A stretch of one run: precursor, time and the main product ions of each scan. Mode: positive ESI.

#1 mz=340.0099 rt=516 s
60.0431 1000 | 60.0632 144 | 60.0833 49 | 69.0692 571 | 151.9156 387 | 154.1880 54 | 168.9584 424 | 168.9988 30 | 171.9477 108 | 197.8917 844 |
206.0918 238 | 212.0391 148 | 215.0254 263 | 263.1403 256 | 263.8234 93 | 267.3326 36 | 268.9003 192 | 276.8461 359 | 279.8151 149 | 280.8980 209 |
328.2412 103

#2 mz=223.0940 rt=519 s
71.0503 155 | 72.0445 1000 | 73.0468 383 | 84.9582 172 | 84.9695 60 | 97.9451 283 | 133.9115 81 | 134.9702 189 | 138.0821 104 | 138.1393 49 |
140.0898 168 | 141.9327 369 | 146.1145 61 | 146.9075 157 | 149.0225 338 | 149.0444 76 | 151.9198 111 | 152.9825 47 | 188.1465 76 | 207.0971 133 |
207.9755 45 | 208.1043 345

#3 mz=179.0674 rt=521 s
60.9850 389 | 71.0595 313 | 95.9718 763 | 99.9313 92 | 100.0857 213 | 100.9312 86 | 120.9520 1000 | 120.9974 48 | 121.1051 94 | 131.0021 474 |
136.9890 320 | 137.0417 179 | 138.9639 640 | 161.9786 112 | 162.1008 454

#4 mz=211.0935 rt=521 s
73.0659 450 | 77.0679 66 | 96.9622 266 | 106.9971 1000 | 107.0474 447 | 107.0751 44 | 107.1044 22 | 113.0837 225 | 113.9629 385 | 137.0136 276 |
137.1037 112 | 137.1195 32 | 138.9593 502 | 150.9133 330 | 151.0204 364 | 152.9451 368 | 152.9769 279 | 154.9748 172 | 155.0257 342 | 155.0837 111 |
170.0945 221 | 170.1144 51

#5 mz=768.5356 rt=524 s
81.0649 15 | 123.1148 154 | 123.1463 16 | 156.8662 15 | 177.7924 30 | 184.1685 215 | 208.7692 23 | 385.2664 33 | 536.0340 36 | 536.3906 17 |
561.6112 13 | 598.0107 22 | 644.7235 35 | 669.8713 37 | 717.5907 28 | 724.6058 40 | 724.7303 127 | 743.8786 19 | 743.9287 43 | 744.0527 50 |
749.5373 54 | 768.5348 1000

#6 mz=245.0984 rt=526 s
60.9850 241 | 68.9804 475 | 69.0108 25 | 69.0232 21 | 88.0746 228 | 93.0687 331 | 93.1127 12 | 119.0830 366 | 119.1144 25 | 127.0332 143 |
137.0512 216 | 137.0987 14 | 160.8912 120 | 162.8898 168 | 170.8727 28 | 172.9221 57 | 188.9049 283 | 189.8475 14 | 203.0678 53 | 211.0533 228 |
217.1046 193 | 245.0968 1000

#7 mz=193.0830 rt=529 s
71.0482 434 | 72.0447 864 | 72.0729 59 | 72.0877 53 | 97.9629 812 | 98.0269 43 | 104.9561 580 | 104.9871 59 | 113.9358 60 | 122.9669 1000 |
123.0080 44 | 176.9293 458 | 178.8263 165 | 186.8834 83

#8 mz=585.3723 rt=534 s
84.0804 31 | 123.1155 19 | 162.0701 26 | 166.1555 19 | 184.1693 474 | 184.2276 21 | 185.1721 60 | 202.1047 41 | 203.1069 79 | 245.1476 47 |
270.0150 19 | 284.1859 381 | 313.1187 22 | 385.2670 64 | 386.2692 69 | 445.2516 34 | 473.7481 17 | 485.2806 33 | 485.7004 17 | 486.2842 49 |
493.7054 23 | 585.3711 1000

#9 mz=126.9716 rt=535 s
60.9362 507 | 70.0639 534 | 74.0943 623 | 86.0897 241 | 88.9524 1000 | 88.9928 62 | 96.9593 187

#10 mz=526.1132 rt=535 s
136.0595 132 | 136.1024 15 | 144.1003 92 | 184.1647 40 | 184.8688 26 | 198.0542 223 | 198.0963 26 | 198.1128 12 | 323.9180 103 | 402.3272 34 |
431.7541 58 | 467.6665 20 | 526.1120 1000

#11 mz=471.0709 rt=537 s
61.0331 7 | 67.0007 12 | 96.0369 67 | 127.0051 17 | 142.0017 9 | 158.9763 21 | 192.0700 33 | 214.0524 25 | 248.8442 21 | 255.0177 18 |
255.0826 12 | 280.0104 13 | 298.8401 22 | 326.7831 7 | 362.1457 11 | 413.7524 18 | 416.9649 12 | 436.0466 7 | 452.7051 18 | 453.0590 10 |
455.5506 10 | 471.0715 1000

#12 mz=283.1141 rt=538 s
84.0792 794 | 97.0635 256 | 101.0152 84 | 123.0429 101 | 128.0633 160 | 132.9795 204 | 133.0032 158 | 133.1637 50 | 136.1100 439 | 142.9291 44 |
149.0198 623 | 149.0597 367 | 149.0895 46 | 156.9914 202 | 176.9776 434 | 195.0999 183 | 212.1483 194 | 226.0825 48 | 227.0553 235 | 239.0310 363 |
241.8148 582 | 283.1138 1000

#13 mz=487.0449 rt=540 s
124.1034 170 | 130.0827 282 | 130.1239 24 | 263.1483 298 | 263.1965 35 | 264.0005 265 | 271.1912 85 | 279.0113 153 | 367.4458 80 | 374.7328 132 |
383.7930 201 | 387.0197 78 | 396.8105 66 | 397.6666 112 | 409.7278 383 | 419.8663 453 | 428.8552 293 | 441.4416 27 | 451.8873 290 | 454.7595 181 |
477.7497 82 | 487.0417 1000

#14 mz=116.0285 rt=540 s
60.0449 196 | 60.9298 142 | 60.9857 595 | 73.0270 493 | 74.9309 1000 | 74.9550 56 | 74.9991 628 | 75.0326 32 | 86.0162 830 | 88.0123 304 |
88.0375 40

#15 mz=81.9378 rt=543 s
65.9635 608 | 72.9362 533 | 81.9359 1000

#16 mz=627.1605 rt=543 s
64.0151 39 | 102.0886 176 | 136.0608 167 | 244.1167 53 | 253.1682 31 | 321.3370 20 | 330.0461 16 | 331.0646 98 | 338.2275 25 | 409.9006 62 |
447.9021 16 | 461.7558 110 | 468.7663 13 | 472.8663 35 | 496.9884 36 | 497.3607 17 | 531.9542 168 | 562.6836 26 | 578.1223 23 | 579.2469 46 |
625.6581 38 | 627.1606 1000

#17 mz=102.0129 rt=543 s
60.9299 49 | 60.9860 1000 | 61.0268 20 | 78.9966 365 | 79.0283 26

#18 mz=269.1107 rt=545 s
69.0306 518 | 70.9480 256 | 81.0344 448 | 82.9774 103 | 84.9581 554 | 95.0195 204 | 95.0391 72 | 96.0781 174 | 101.9472 634 | 138.0282 1000 |
149.0948 165 | 149.9422 85 | 156.8874 377 | 171.0212 327 | 181.0849 132 | 207.1033 233 | 209.0745 502 | 210.8201 191 | 210.9058 367 | 211.0929 167 |
224.9104 357 | 265.0440 295

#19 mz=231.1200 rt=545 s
69.0345 714 | 84.9589 642 | 96.9585 86 | 107.0717 253 | 111.8919 487 | 112.9411 77 | 116.0696 271 | 129.1041 162 | 150.9166 827 | 150.9721 23 |
156.8874 1000 | 156.9445 61 | 157.0329 715 | 172.9729 418 | 173.1084 41 | 181.9163 191 | 184.9316 587 | 184.9823 27 | 186.1869 120 | 231.1188 412

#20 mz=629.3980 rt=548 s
84.0804 61 | 84.1059 7 | 168.1376 92 | 184.1687 137 | 185.8903 14 | 318.0384 81 | 318.1122 7 | 328.2075 145 | 328.6891 10 | 368.6819 7 |
385.2671 69 | 424.3058 65 | 484.5339 27 | 488.0759 85 | 488.1611 10 | 507.9702 7 | 548.9084 38 | 565.6738 76 | 594.6885 8 | 612.6796 20 |
617.4614 20 | 629.3983 1000

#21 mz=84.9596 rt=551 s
61.9280 1000 | 62.6116 381 | 62.9590 229

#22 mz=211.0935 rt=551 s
62.9811 417 | 67.9317 234 | 69.0676 909 | 72.0790 402 | 92.9628 374 | 95.0162 931 | 95.0385 115 | 95.0542 65 | 96.9599 663 | 97.0497 226 |
97.0993 149 | 101.9436 567 | 106.9975 676 | 113.9668 921 | 122.9666 917 | 123.0143 79 | 126.9708 327 | 155.0676 526 | 166.1431 911 | 192.8803 630 |
194.1362 790 | 197.9445 1000

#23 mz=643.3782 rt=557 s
81.0683 101 | 84.0805 80 | 95.0838 124 | 184.1667 170 | 236.9515 39 | 260.1098 161 | 283.1404 52 | 285.1739 45 | 300.6734 48 | 340.1944 88 |
342.1918 100 | 471.1342 40 | 482.8445 39 | 512.6923 59 | 518.8361 70 | 542.8790 115 | 579.7067 99 | 594.1640 44 | 599.0070 45 | 600.2415 63 |
608.8997 141 | 643.3801 1000

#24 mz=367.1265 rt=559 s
70.9796 41 | 82.9801 49 | 84.0803 31 | 84.9105 37 | 100.9916 98 | 145.0166 150 | 147.0208 34 | 189.0425 373 | 190.0461 83 | 193.0997 59 |
195.0754 57 | 226.0524 67 | 233.0692 522 | 234.0734 47 | 276.9236 33 | 277.0945 587 | 278.0977 80 | 295.0661 36 | 321.1212 1000 | 322.1256 307 |
323.1317 29 | 332.8891 27

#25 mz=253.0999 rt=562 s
77.0387 402 | 81.0684 424 | 84.9589 1000 | 84.9855 104 | 89.0585 297 | 99.1133 64 | 107.8770 559 | 110.9522 791 | 127.0297 110 | 150.9158 537 |
155.0663 148 | 194.9721 479 | 196.0588 405 | 204.8724 956 | 204.9312 79 | 221.0798 777 | 221.1318 69 | 235.1509 778 | 237.1062 607 | 237.1512 81 |
237.1819 49 | 253.0984 901

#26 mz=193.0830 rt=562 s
62.0583 35 | 69.0688 423 | 69.0945 34 | 82.0737 211 | 82.0897 38 | 84.0789 230 | 92.9672 427 | 102.0908 1000 | 108.9595 36 | 119.0460 97 |
122.9680 197 | 123.0631 35 | 124.8481 52 | 127.0401 447 | 127.0803 27 | 134.8945 361 | 152.1088 152 | 152.9010 201

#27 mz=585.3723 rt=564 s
102.0905 264 | 123.1139 36 | 132.9847 35 | 202.1072 82 | 283.1801 15 | 284.1872 71 | 286.1858 14 | 303.1922 15 | 386.2612 13 | 402.2029 12 |
448.7189 19 | 460.2738 10 | 460.8758 13 | 467.3397 43 | 485.3630 28 | 486.0512 20 | 486.0996 10 | 492.9483 18 | 503.7226 11 | 536.6418 22 |
571.6389 30 | 585.3726 1000

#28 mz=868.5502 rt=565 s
145.0477 97 | 184.1657 77 | 206.0789 140 | 206.7842 58 | 284.1729 56 | 368.2574 64 | 387.1837 65 | 521.3733 50 | 597.7407 54 | 611.0130 66 |
664.3478 81 | 728.6172 44 | 750.1505 58 | 775.7174 43 | 779.5910 58 | 789.0154 85 | 790.9074 45 | 797.7090 66 | 827.2855 90 | 832.2637 42 |
853.6957 38 | 868.5526 1000

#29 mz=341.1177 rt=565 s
81.0681 128 | 83.0480 145 | 102.0898 179 | 102.1265 9 | 141.0167 160 | 141.0676 12 | 151.0309 116 | 151.0636 9 | 165.0467 109 | 196.0071 109 |
196.9715 31 | 197.0833 43 | 203.0528 106 | 203.1124 7 | 223.9719 11 | 228.0352 13 | 238.0953 93 | 255.9254 60 | 281.8509 86 | 285.1282 59 |
294.8921 44 | 341.1180 1000

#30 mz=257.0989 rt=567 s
60.0704 48 | 80.9486 16 | 81.0703 97 | 92.0563 39 | 97.1052 17 | 123.1150 149 | 128.1042 35 | 139.0212 42 | 140.1379 15 | 145.0493 66 |
155.1115 17 | 157.9976 42 | 166.9776 23 | 172.0758 41 | 186.9180 18 | 196.8826 23 | 198.1453 18 | 200.8777 39 | 202.1075 28 | 203.8599 43 |
219.8599 34 | 257.0994 1000

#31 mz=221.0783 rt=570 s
84.9580 932 | 84.9831 91 | 91.0551 440 | 97.9435 262 | 105.0316 959 | 112.9672 525 | 122.0940 215 | 123.1149 169 | 132.0273 104 | 133.9105 742 |
134.9888 595 | 135.0129 101 | 137.0242 610 | 137.9624 1000 | 138.9624 418 | 150.0295 121 | 150.0575 590 | 151.9223 324 | 160.0981 375 | 183.0307 533 |
203.1486 227 | 221.0750 619

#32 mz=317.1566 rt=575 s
88.0467 22 | 95.0848 30 | 102.0916 25 | 124.1116 27 | 162.0379 29 | 201.1125 22 | 207.0346 27 | 259.1147 1000 | 260.1185 71 | 261.1264 45 |
275.1243 23 | 317.1562 201

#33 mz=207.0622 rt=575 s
70.0669 566 | 83.0108 887 | 84.9575 507 | 100.9246 262 | 103.0750 1000 | 108.9588 208 | 119.0466 468 | 121.0293 427 | 121.0856 67 | 140.9666 68 |
153.8903 114 | 163.0925 345 | 180.0987 370 | 182.0790 266 | 188.9059 582 | 191.0359 435

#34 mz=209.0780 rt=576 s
84.9587 828 | 99.8715 225 | 100.0742 589 | 100.0962 73 | 107.0833 435 | 112.9716 904 | 120.9539 758 | 121.0299 1000 | 123.0401 236 | 126.9472 286 |
127.0058 116 | 128.9553 508 | 128.9814 94 | 133.0635 202 | 137.0811 707 | 152.9768 231 | 153.9929 117 | 164.1042 704 | 164.1315 102 | 164.9776 285 |
165.1336 94 | 167.0351 854

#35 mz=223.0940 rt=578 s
97.9435 832 | 98.9464 261 | 109.0886 432 | 110.9993 506 | 118.9190 582 | 123.0082 1000 | 123.0558 79 | 124.9302 288 | 126.0546 676 | 126.8370 122 |
128.1068 601 | 145.0638 99 | 151.9213 619 | 153.9114 387 | 153.9704 406 | 161.0317 196 | 162.0883 267 | 168.0966 273 | 206.1172 550 | 206.2262 130 |
207.1210 281 | 223.0929 926

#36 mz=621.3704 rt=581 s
84.0808 85 | 184.1488 128 | 184.1688 537 | 185.1729 53 | 185.2200 25 | 186.1577 28 | 225.0757 26 | 298.1974 49 | 299.2047 48 | 318.8120 58 |
467.3468 169 | 468.3519 42 | 531.8636 19 | 545.8494 38 | 545.9760 74 | 553.3081 19 | 561.7795 60 | 564.0047 29 | 584.1104 20 | 591.1580 103 |
592.9397 69 | 621.3691 1000

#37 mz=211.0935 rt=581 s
73.0261 339 | 84.9587 371 | 91.0550 388 | 91.0960 20 | 96.9614 671 | 104.9589 187 | 106.9651 243 | 126.9682 174 | 138.9637 94 | 139.0335 261 |
141.1364 52 | 151.0400 137 | 152.9779 1000 | 154.9780 447 | 163.0389 257 | 165.0758 392 | 165.1062 42 | 165.9912 533 | 166.0193 65 | 166.7969 120 |
167.7976 28 | 168.1371 281

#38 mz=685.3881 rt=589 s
139.0320 175 | 202.1050 215 | 285.0670 43 | 309.0632 86 | 337.2004 65 | 422.8466 100 | 435.8195 63 | 467.7875 54 | 485.2801 108 | 550.8992 56 |
559.8970 60 | 585.3676 35 | 596.9446 62 | 599.9976 121 | 638.1573 153 | 649.6866 111 | 651.9138 125 | 668.9306 77 | 670.5649 37 | 681.6282 47 |
683.4107 48 | 685.3892 1000

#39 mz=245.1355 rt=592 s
86.0952 108 | 88.0755 263 | 88.0998 26 | 88.1222 11 | 101.0595 336 | 101.0859 31 | 101.1025 24 | 113.0574 38 | 113.9751 134 | 114.0061 11 |
121.0145 177 | 121.0396 8 | 123.9976 32 | 137.9642 141 | 138.0127 12 | 165.0343 25 | 172.1031 82 | 177.0902 125 | 184.0183 24 | 185.0732 260 |
204.9774 230 | 245.1352 1000

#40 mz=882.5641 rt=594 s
99.0430 43 | 216.1138 50 | 285.1759 71 | 298.2024 21 | 385.2610 41 | 555.4081 38 | 742.1646 16 | 743.7296 17 | 788.8223 37 | 789.7316 63 |
800.7331 20 | 817.4414 34 | 823.1949 34 | 823.5143 27 | 827.9084 133 | 828.2469 110 | 828.4156 23 | 847.8841 24 | 867.4736 36 | 872.3292 46 |
878.0042 33 | 882.5653 1000

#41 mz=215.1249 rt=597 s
81.9528 51 | 87.0434 318 | 87.0705 43 | 99.0452 944 | 99.1009 56 | 102.0902 414 | 102.1215 25 | 109.0633 273 | 115.0289 241 | 115.0638 38 |
116.1148 90 | 125.0574 144 | 135.0759 193 | 140.9167 184 | 154.0507 81 | 158.9607 207 | 158.9847 43 | 163.0046 141 | 175.9187 260 | 176.0521 295 |
179.0066 50 | 215.1247 1000

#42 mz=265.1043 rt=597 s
94.0388 359 | 94.0544 84 | 113.9404 738 | 117.0544 803 | 124.0320 95 | 141.0215 210 | 145.0501 337 | 147.0317 819 | 149.0820 177 | 159.9012 794 |
177.0864 1000 | 177.1201 107 | 193.0785 652 | 205.0483 842 | 207.0313 403 | 209.0370 590 | 209.0766 329 | 211.8163 94 | 223.2429 97 | 224.8830 594 |
249.1103 249 | 265.1043 832

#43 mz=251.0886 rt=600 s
72.9380 142 | 79.0526 776 | 84.0810 168 | 84.9604 427 | 85.0634 750 | 87.0414 121 | 89.0575 302 | 93.0664 212 | 96.9596 532 | 102.0911 1000 |
112.9655 406 | 113.9610 304 | 120.0555 619 | 121.0628 684 | 124.1196 286 | 150.0172 312 | 151.8624 458 | 161.1294 203 | 187.8760 373 | 193.1037 266 |
245.0908 165 | 251.0862 549

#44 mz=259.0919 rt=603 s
72.9362 75 | 84.9595 1000 | 84.9992 29 | 95.0847 42 | 96.9978 101 | 99.0056 24 | 109.0640 36 | 129.8800 61 | 132.9844 25 | 143.0010 363 |
144.0044 88 | 155.0374 147 | 157.0994 58 | 167.0384 22 | 174.8782 53 | 183.0290 29 | 202.1047 86 | 228.0630 27 | 244.0834 22

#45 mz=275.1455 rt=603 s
74.0586 148 | 78.0528 363 | 81.0306 198 | 84.0795 361 | 96.9944 273 | 100.9302 366 | 102.0908 327 | 113.9868 299 | 114.9824 1000 | 115.0054 928 |
123.1157 420 | 127.0568 262 | 128.9969 228 | 171.0323 301 | 172.0331 186 | 173.0473 143 | 180.1357 309 | 184.0928 240 | 192.0039 190 | 218.9958 275 |
230.1776 373 | 275.1458 995

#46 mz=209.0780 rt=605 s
72.9366 263 | 89.0590 153 | 92.9675 481 | 93.0088 39 | 94.9939 267 | 106.0716 457 | 106.0986 80 | 109.0330 219 | 111.9732 198 | 112.9675 52 |
139.9919 1000 | 148.9174 303 | 150.9223 268 | 151.0424 565 | 151.1062 41 | 154.9727 127 | 179.0450 39 | 192.1020 293 | 201.8111 162 | 206.9336 193 |
206.9565 47 | 209.0757 66

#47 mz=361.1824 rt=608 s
81.0680 24 | 82.0719 78 | 97.0894 51 | 98.0587 94 | 126.0522 51 | 143.0941 63 | 193.0343 52 | 193.1388 49 | 202.1055 68 | 215.0379 36 |
259.1076 27 | 264.1470 64 | 284.1845 45 | 303.0886 32 | 303.1396 1000 | 304.1447 180 | 305.1534 268 | 305.2886 28 | 306.1559 124 | 321.1256 61 |
343.1706 27 | 361.1819 957

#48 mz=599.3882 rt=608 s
81.0664 44 | 102.0909 195 | 118.0845 55 | 185.1743 104 | 200.1605 66 | 202.1056 80 | 230.0756 46 | 255.9496 46 | 298.1966 91 | 302.1946 44 |
365.1154 28 | 385.2628 217 | 401.2589 53 | 426.8098 74 | 467.3499 113 | 486.3248 62 | 488.6881 39 | 524.1418 29 | 541.1211 103 | 567.1729 36 |
569.9938 35 | 599.3876 1000

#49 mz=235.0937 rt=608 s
82.0022 667 | 82.0357 31 | 84.0779 73 | 84.9578 341 | 86.0602 1000 | 86.1018 42 | 100.9163 98 | 111.0719 384 | 142.9257 328 | 148.9627 35 |
176.9075 172 | 194.9331 232 | 198.1455 76 | 198.1645 40 | 205.1065 396 | 211.1535 52 | 221.1109 109

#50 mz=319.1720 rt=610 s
60.0548 65 | 80.9479 87 | 86.0966 73 | 100.9897 51 | 123.1148 50 | 124.1195 97 | 145.0159 98 | 156.9492 50 | 161.0763 21 | 172.8640 55 |
175.0464 44 | 182.1554 32 | 196.0121 18 | 207.0309 66 | 229.1248 72 | 231.0867 24 | 242.2065 34 | 246.1562 60 | 256.1518 74 | 272.1698 32 |
284.1248 44 | 319.1725 1000

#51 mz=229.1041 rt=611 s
69.0694 380 | 70.9793 306 | 82.0215 447 | 88.0769 1000 | 88.1127 44 | 111.9835 85 | 130.9767 144 | 151.0734 572 | 151.1248 41 | 156.9532 60 |
158.9255 448 | 166.0950 695 | 166.1436 36 | 173.1407 190 | 185.2292 40 | 188.0613 83 | 211.0501 394 | 229.1024 302

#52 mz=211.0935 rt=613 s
70.0616 294 | 84.9597 422 | 92.9350 127 | 96.9017 140 | 96.9598 819 | 99.0795 316 | 105.0304 139 | 106.0721 503 | 109.0626 394 | 111.0345 286 |
112.9907 235 | 113.0951 215 | 113.9638 364 | 114.9677 406 | 121.0983 395 | 124.0322 282 | 130.0446 1000 | 138.9669 735 | 142.9755 458 | 152.9792 581 |
182.0984 281 | 211.0935 500

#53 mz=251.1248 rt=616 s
79.1097 55 | 104.0666 196 | 111.9113 55 | 113.0952 330 | 113.1240 50 | 120.0225 378 | 120.0704 23 | 125.9742 292 | 126.0359 14 | 136.8381 50 |
139.0363 143 | 145.0475 359 | 154.0811 123 | 154.1578 19 | 166.0061 253 | 166.0593 16 | 186.9203 68 | 194.0539 393 | 194.1062 25 | 203.2215 47 |
212.9008 150 | 251.1246 1000

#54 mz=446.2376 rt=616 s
84.0817 94 | 102.0905 1000 | 123.1166 183 | 124.1179 121 | 129.0518 81 | 129.9862 102 | 131.0061 164 | 145.0460 55 | 184.1654 73 | 202.1043 83 |
231.0874 132 | 240.8866 50 | 241.8764 57 | 248.1412 105 | 261.0692 41 | 267.0167 65 | 292.9081 89 | 293.8777 61 | 342.7190 121 | 346.1491 43 |
429.3238 90 | 446.2380 386

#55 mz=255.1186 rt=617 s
69.0687 517 | 83.0480 277 | 83.0833 678 | 84.0809 729 | 84.1046 189 | 84.9582 671 | 95.9655 421 | 96.9355 593 | 137.1476 148 | 140.9105 1000 |
145.0464 555 | 151.1115 606 | 156.9292 376 | 165.0862 663 | 166.0881 219 | 166.1003 105 | 168.0386 544 | 172.9283 452 | 180.8616 271 | 197.1140 126 |
211.1227 224 | 235.2107 109

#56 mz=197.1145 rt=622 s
65.0367 527 | 65.0609 50 | 83.0864 779 | 86.0009 65 | 95.0841 523 | 95.1218 32 | 96.9602 276 | 97.1025 38 | 97.9876 778 | 98.0253 45 |
100.1109 1000 | 111.0818 174 | 111.0942 59 | 112.0281 157 | 113.9992 343 | 123.0766 551 | 123.1423 28 | 124.8593 40 | 136.9329 142 | 140.9851 479 |
141.0202 41 | 157.0743 193

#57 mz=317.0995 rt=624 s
82.0721 310 | 86.0581 270 | 115.9607 278 | 123.1161 447 | 140.8924 309 | 148.9402 282 | 167.0625 117 | 189.9184 582 | 196.8815 434 | 212.1916 153 |
215.0226 57 | 216.1225 56 | 227.0864 144 | 228.1957 302 | 242.8882 154 | 246.1332 369 | 256.8023 141 | 260.8986 350 | 271.0489 107 | 272.1017 190 |
302.2289 660 | 317.0967 1000

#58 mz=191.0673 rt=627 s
86.0298 532 | 107.0832 901 | 108.0776 1000 | 108.1218 46 | 109.0988 451 | 128.9438 774 | 128.9935 40 | 151.0960 660 | 152.8453 111 | 152.9012 595 |
152.9299 70 | 160.0664 52 | 162.0899 884 | 162.1432 55 | 162.1729 34 | 173.0455 274 | 176.1442 112

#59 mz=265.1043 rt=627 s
81.0693 498 | 97.0639 212 | 98.0934 280 | 99.9596 244 | 112.9911 148 | 118.0278 229 | 118.0719 28 | 123.0407 341 | 138.0454 59 | 179.0353 208 |
179.1024 1000 | 181.0541 109 | 191.0668 271 | 194.1135 259 | 202.8941 211 | 203.1056 310 | 209.0466 124 | 209.0783 718 | 209.1261 51 | 222.1192 175 |
231.1396 104 | 253.9725 134

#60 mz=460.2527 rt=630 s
67.0545 53 | 84.0781 53 | 99.0433 89 | 102.0901 64 | 107.0849 42 | 115.0404 81 | 123.1147 166 | 124.1184 114 | 139.1093 52 | 140.1402 63 |
159.0614 94 | 160.0671 77 | 176.9920 54 | 190.0773 51 | 216.1217 1000 | 246.1331 205 | 297.9956 47 | 298.1949 70 | 393.2098 277 | 394.2083 48 |
418.3048 45 | 460.2538 265

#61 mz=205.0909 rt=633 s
63.0614 38 | 78.9830 55 | 84.9599 185 | 88.0746 270 | 99.0220 626 | 99.0622 63 | 100.9903 100 | 102.0556 34 | 104.9852 101 | 117.1518 36 |
120.9481 112 | 121.0866 101 | 130.0464 102 | 139.0506 292 | 145.0168 1000 | 146.9316 92 | 161.0650 117 | 162.1005 91 | 162.1248 75 | 169.0735 55 |
189.0385 123 | 190.0445 104

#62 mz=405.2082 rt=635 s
110.0965 81 | 123.1196 64 | 166.9817 34 | 169.1165 43 | 189.0405 61 | 209.8922 62 | 247.9818 38 | 280.8596 36 | 344.7653 28 | 347.1673 1000 |
347.7188 32 | 348.1725 192 | 349.1819 191 | 351.0427 34 | 397.2640 37 | 405.2082 993

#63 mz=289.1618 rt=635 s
79.0537 91 | 101.0207 143 | 107.0833 27 | 110.9733 32 | 123.1178 104 | 127.0781 63 | 128.0631 32 | 143.0940 260 | 148.0755 30 | 156.0987 116 |
159.0888 86 | 169.0840 27 | 171.1218 103 | 173.9041 81 | 182.1043 49 | 186.0651 39 | 191.0576 45 | 202.1057 29 | 230.9602 52 | 252.8259 31 |
259.1119 48 | 289.1621 1000

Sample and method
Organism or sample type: Homo sapiens
Instrument: 6540 Q-TOF LC/MS
Time: 16 h
Treatment: IL-12/IL-18 cytokines
Material: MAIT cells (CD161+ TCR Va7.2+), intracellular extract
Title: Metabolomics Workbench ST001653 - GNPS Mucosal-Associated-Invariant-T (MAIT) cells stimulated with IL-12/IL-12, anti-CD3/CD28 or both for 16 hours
